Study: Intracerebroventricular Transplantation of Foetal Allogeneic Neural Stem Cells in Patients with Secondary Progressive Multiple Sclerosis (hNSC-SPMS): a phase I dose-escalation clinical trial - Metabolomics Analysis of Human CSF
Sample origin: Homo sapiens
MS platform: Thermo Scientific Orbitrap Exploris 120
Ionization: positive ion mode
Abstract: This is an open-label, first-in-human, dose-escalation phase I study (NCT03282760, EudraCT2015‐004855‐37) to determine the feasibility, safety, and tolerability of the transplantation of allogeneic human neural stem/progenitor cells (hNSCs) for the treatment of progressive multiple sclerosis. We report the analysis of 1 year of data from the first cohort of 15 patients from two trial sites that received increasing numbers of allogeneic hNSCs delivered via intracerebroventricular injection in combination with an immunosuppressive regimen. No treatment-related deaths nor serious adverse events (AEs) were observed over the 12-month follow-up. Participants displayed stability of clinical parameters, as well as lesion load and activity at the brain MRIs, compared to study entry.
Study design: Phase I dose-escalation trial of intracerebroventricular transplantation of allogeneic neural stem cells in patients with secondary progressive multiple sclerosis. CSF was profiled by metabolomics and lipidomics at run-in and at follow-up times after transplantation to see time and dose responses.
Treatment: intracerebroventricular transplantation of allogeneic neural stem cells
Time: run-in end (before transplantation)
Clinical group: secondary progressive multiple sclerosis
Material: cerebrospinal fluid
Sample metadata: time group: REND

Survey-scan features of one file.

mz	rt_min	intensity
764.202	1.88	9.5e4
199.181	1.88	9.3e4
859.851	1.88	8.3e4
98.016	1.88	7.9e4
173.982	1.88	7.4e4
303.058	1.88	6.4e4
76.039	1.88	6.3e4
155.994	1.89	2.2e5
178.991	1.89	1.1e5
95.502	1.89	9.5e4
556.173	1.89	9.4e4
865.601	1.89	8.3e4
241.180	1.89	7.2e4
235.206	1.89	7.1e4
90.055	1.89	6.8e4
327.253	1.89	6.6e4
75.100	1.89	6.5e4
187.126	1.89	6.4e4
215.125	1.89	5.0e5
103.508	1.89	1.8e5
115.016	1.89	1.7e5
859.600	1.89	1.3e5
119.523	1.89	1.3e5
281.172	1.89	1.2e5
862.852	1.89	1.2e5
265.105	1.89	9.7e4
259.154	1.89	8.3e4
146.081	1.89	6.4e4
130.050	1.89	5.5e4
110.521	1.89	5.5e5
309.215	1.89	4.3e5
195.993	1.89	2.4e5
170.096	1.89	2.1e5
112.967	1.89	1.1e5
217.180	1.89	7.0e4
119.528	1.89	6.9e4
153.091	1.89	6.9e4
217.034	1.89	6.1e4
157.086	1.89	5.3e4
141.995	1.89	5.2e4
273.167	1.90	3.5e5
93.504	1.90	2.6e5
201.185	1.90	1.2e5
114.964	1.90	1.2e5
116.015	1.90	1.2e5
862.727	1.90	7.6e4
201.112	1.90	7.4e4
282.279	1.90	7.0e4
213.160	1.90	2.7e5
114.017	1.90	2.6e5
137.133	1.90	2.6e5
234.132	1.90	7.6e4
160.006	1.90	6.4e4
285.242	1.90	5.7e4
151.075	1.90	5.4e4
311.220	1.90	5.3e4
111.522	1.91	4.3e5
110.519	1.91	3.5e5
441.246	1.91	3.0e5
175.034	1.91	2.5e5
267.043	1.91	1.9e5
445.277	1.91	1.2e5
172.006	1.91	1.2e5
766.757	1.91	1.0e5
269.138	1.91	9.5e4
141.091	1.91	7.8e4
285.204	1.91	7.7e4
325.162	1.91	5.4e4
656.227	1.91	5.4e4
357.301	1.91	5.1e4
165.991	1.91	5.1e4
405.285	1.91	4.8e4
246.243	1.91	7.3e5
554.176	1.91	3.0e5
365.232	1.91	1.1e5
117.530	1.91	7.9e4
311.147	1.91	6.0e4
213.149	1.91	5.8e4
95.086	1.91	5.6e4
270.214	1.91	5.1e4
341.269	1.91	4.8e4
628.195	1.92	4.6e5
89.008	1.92	3.2e5
152.995	1.92	2.6e5
113.017	1.92	2.5e5
104.507	1.92	1.3e5
327.217	1.92	1.1e5
184.485	1.92	1.0e5
147.977	1.92	7.1e4
243.196	1.92	5.6e4
171.014	1.92	2.9e5
90.007	1.92	2.4e5
367.209	1.92	2.1e5
521.136	1.92	8.5e4
132.066	1.92	5.9e4
209.154	1.92	5.6e4
165.091	1.92	5.1e4
107.518	1.92	4.8e4
429.089	1.92	4.6e4
153.055	1.93	3.8e5
267.157	1.93	3.0e5
225.043	1.93	1.5e5
364.960	1.93	1.4e5
127.112	1.93	1.2e5
227.164	1.93	1.1e5
279.232	1.93	8.1e4
166.086	1.93	7.5e4
291.196	1.93	6.9e4
309.167	1.93	6.5e4
309.205	1.93	6.4e4
277.105	1.93	6.3e4
128.107	1.93	6.0e4
123.055	1.93	5.0e4
199.097	1.93	4.8e4
109.522	1.93	4.9e5
131.534	1.93	3.4e5
345.227	1.93	2.7e5
139.988	1.93	2.1e5
130.522	1.93	2.0e5
158.986	1.93	1.2e5
196.017	1.93	7.7e4
224.012	1.93	7.2e4
197.000	1.93	6.4e4
224.988	1.93	5.4e4
180.990	1.93	5.2e5
223.988	1.93	4.6e5
633.151	1.93	3.4e5
302.020	1.93	3.1e5
186.981	1.93	2.6e5
138.995	1.93	2.2e5
181.988	1.93	2.2e5
199.169	1.93	2.2e5
183.986	1.93	2.1e5
201.991	1.93	1.6e5
112.520	1.93	1.6e5
283.030	1.93	1.5e5
135.003	1.93	1.4e5
200.001	1.93	1.4e5
239.162	1.93	1.3e5
142.962	1.93	1.1e5
209.946	1.93	1.1e5
140.107	1.93	9.2e4
137.988	1.93	9.2e4
200.996	1.93	9.0e4
185.983	1.93	7.4e4
157.974	1.93	7.3e4
140.996	1.93	7.0e4
340.285	1.93	6.8e4
299.062	1.93	5.7e4
145.122	1.93	5.7e4
239.128	1.93	4.7e4
177.040	1.94	7.8e5
168.055	1.94	7.7e5
150.044	1.94	5.5e5
169.035	1.94	4.5e5
166.112	1.94	3.9e5
191.071	1.94	3.9e5
119.014	1.94	2.4e5
151.024	1.94	2.2e5
192.051	1.94	2.1e5
207.087	1.94	1.8e5
279.120	1.94	1.7e5
174.040	1.94	1.5e5
153.993	1.94	8.0e4
151.112	1.94	5.2e4
265.141	1.94	5.1e4
331.209	1.94	1.5e5
207.502	1.94	1.1e5
274.165	1.94	1.0e5
207.099	1.94	7.7e4
595.156	1.94	6.2e4
424.766	1.94	5.9e4
213.983	1.94	5.8e4
303.253	1.94	5.1e4
130.533	1.95	5.1e5
90.507	1.95	3.4e5
371.241	1.95	1.9e5
349.258	1.95	1.6e5
313.238	1.95	1.4e5
331.248	1.95	1.1e5
307.152	1.95	9.2e4
222.606	1.95	8.6e4
227.175	1.95	8.5e4
411.759	1.95	6.8e4
227.128	1.95	6.5e4
337.162	1.95	5.9e4
160.097	1.95	5.6e4
202.016	1.95	8.7e4
89.060	1.95	7.6e4
118.050	1.95	7.5e4
209.013	1.95	7.5e4
263.058	1.95	7.3e4
281.136	1.95	6.6e4
369.352	1.95	6.5e4
171.101	1.95	5.8e4
186.956	1.95	5.0e4
177.127	1.96	6.3e5
230.175	1.96	2.3e5
107.071	1.96	2.2e5
345.227	1.96	1.6e5
132.531	1.96	1.3e5
707.170	1.96	9.2e4
293.136	1.96	7.2e4
101.096	1.96	6.6e4
132.035	1.96	6.0e4
229.141	1.96	7.9e5
367.209	1.96	3.6e5
207.159	1.96	2.7e5
327.217	1.96	2.5e5
145.979	1.96	1.4e5
257.136	1.96	1.2e5
215.128	1.96	8.7e4
267.120	1.96	8.2e4
520.340	1.96	6.3e4
130.086	1.96	5.8e4
421.772	1.96	5.8e4
195.138	1.96	5.2e4
486.113	1.96	5.1e4
140.068	1.97	5.1e5
147.984	1.97	3.8e5
251.162	1.97	2.9e5
269.211	1.97	2.4e5
115.072	1.97	2.3e5
207.018	1.97	1.5e5
109.524	1.97	1.2e5
269.139	1.97	1.2e5
211.169	1.97	9.0e4
223.130	1.97	7.4e4
127.075	1.97	6.4e4
174.029	1.97	6.3e4
108.023	1.97	4.7e4
131.089	1.97	1.2e5
413.780	1.97	7.4e4
279.157	1.97	6.2e4
251.201	1.97	5.6e4
120.026	1.97	5.3e4
99.512	1.98	7.4e5
115.073	1.98	6.2e5
363.217	1.98	4.1e5
73.047	1.98	3.3e5
91.057	1.98	2.4e5
205.017	1.98	1.8e5
105.954	1.98	1.8e5
179.064	1.98	1.2e5
171.138	1.98	1.1e5
268.063	1.98	1.0e5
153.127	1.98	7.0e4
171.101	1.98	6.8e4
183.078	1.98	3.8e5
103.956	1.98	3.5e5
139.075	1.98	1.1e5
129.128	1.98	8.2e4
111.081	1.98	6.1e4
371.819	1.98	4.5e4
420.290	1.98	1.6e5
702.214	1.98	1.3e5
213.185	1.98	9.0e4
631.193	1.98	6.9e4
305.136	1.98	6.6e4
708.170	1.98	5.2e4
788.047	1.98	5.1e4
249.110	1.98	4.8e4
303.058	1.98	4.6e4
230.248	1.99	3.0e5
376.202	1.99	2.8e5
216.196	1.99	1.8e5
99.081	1.99	1.0e5
537.150	1.99	6.7e4
325.163	1.99	6.7e4
480.721	1.99	5.7e4
478.330	1.99	5.4e4
381.189	1.99	5.0e4
222.146	1.99	2.4e5
433.298	1.99	1.8e5
200.165	1.99	1.7e5
288.253	1.99	1.0e5
163.991	1.99	8.0e4
323.147	1.99	7.7e4
297.168	1.99	6.8e4
294.866	1.99	6.0e4
420.764	2.00	6.6e5
161.096	2.00	3.5e5
432.764	2.00	3.1e5
369.264	2.00	1.8e5
543.100	2.00	1.4e5
229.216	2.00	1.3e5
272.258	2.00	1.3e5
389.251	2.00	1.2e5
383.204	2.00	9.0e4
179.106	2.00	8.4e4
434.274	2.00	8.0e4
295.152	2.00	8.0e4
284.295	2.00	5.8e4
405.285	2.00	7.7e5
151.123	2.00	3.8e5
544.346	2.00	2.0e5
230.106	2.00	2.0e5
250.619	2.00	1.5e5
406.274	2.00	9.3e4
391.333	2.00	4.7e4
361.080	2.01	4.2e5
519.139	2.01	3.4e5
433.799	2.01	1.0e5
87.081	2.01	7.5e4
251.125	2.01	7.2e4
801.055	2.01	7.0e4
407.258	2.01	6.9e4
221.115	2.01	5.1e4
414.281	2.01	5.1e4
145.986	2.01	7.5e5
357.206	2.01	6.3e5
422.311	2.01	3.2e5
443.241	2.01	1.1e5
414.270	2.01	1.1e5
357.803	2.01	9.4e4
137.107	2.01	8.2e4
311.221	2.01	6.9e4
181.122	2.01	6.6e4
363.178	2.01	4.8e4
182.962	2.01	4.6e4
539.145	2.02	1.3e5
373.201	2.02	1.2e5
779.231	2.02	1.1e5
540.142	2.02	9.2e4
491.051	2.02	8.3e4
131.035	2.02	7.0e4
812.555	2.02	6.7e4
422.273	2.02	5.8e4
293.172	2.02	4.5e4
145.076	2.02	3.8e5
433.265	2.02	1.9e5
397.834	2.02	1.5e5
434.306	2.02	1.4e5
406.758	2.02	1.0e5
184.073	2.02	6.2e4
76.039	2.02	4.5e4
161.081	2.02	3.0e5
241.143	2.02	5.8e4
277.141	2.02	4.9e4
801.557	2.02	4.6e4
351.178	2.02	4.5e4
413.266	2.03	3.3e5
538.145	2.03	2.8e5
521.118	2.03	1.9e5
199.130	2.03	1.6e5
428.771	2.03	6.4e4
419.766	2.03	5.1e4
810.656	2.03	4.7e4
69.045	2.03	4.6e4
263.125	2.03	1.2e5
258.170	2.03	9.2e4
366.307	2.03	7.3e4
321.167	2.03	6.6e4
860.511	2.03	5.5e4
335.220	2.03	4.7e4
186.131	2.04	3.9e5
279.039	2.04	3.8e5
777.233	2.04	3.0e5
227.201	2.04	2.9e5
357.301	2.04	2.2e5
213.142	2.04	2.0e5
732.610	2.04	1.5e5
112.520	2.04	8.1e4
544.101	2.04	5.8e4
808.639	2.04	5.3e4
197.154	2.04	5.1e4
213.110	2.04	6.1e5
415.052	2.04	5.2e5
357.049	2.04	3.3e5
265.141	2.04	1.1e5
787.666	2.04	7.8e4
393.832	2.04	7.7e4
523.116	2.04	6.3e4
413.756	2.04	5.6e4
359.028	2.04	5.3e4
365.277	2.05	6.6e5
391.284	2.05	4.6e5
311.183	2.05	1.2e5
243.159	2.05	1.0e5
338.267	2.05	9.9e4
371.819	2.05	5.8e4
146.081	2.05	5.1e4
209.154	2.05	5.2e5
214.180	2.05	2.9e5
236.162	2.05	2.7e5
384.827	2.05	1.1e5
397.325	2.05	9.3e4
800.554	2.05	9.2e4
837.620	2.05	8.9e4
271.190	2.05	7.9e4
293.172	2.05	7.3e4
391.333	2.05	7.0e4
251.162	2.05	4.9e4
375.212	2.06	2.6e5
398.341	2.06	2.2e5
426.194	2.06	8.7e4
776.233	2.06	4.0e5
327.214	2.06	1.4e5
234.114	2.06	1.3e5
228.269	2.06	9.9e4
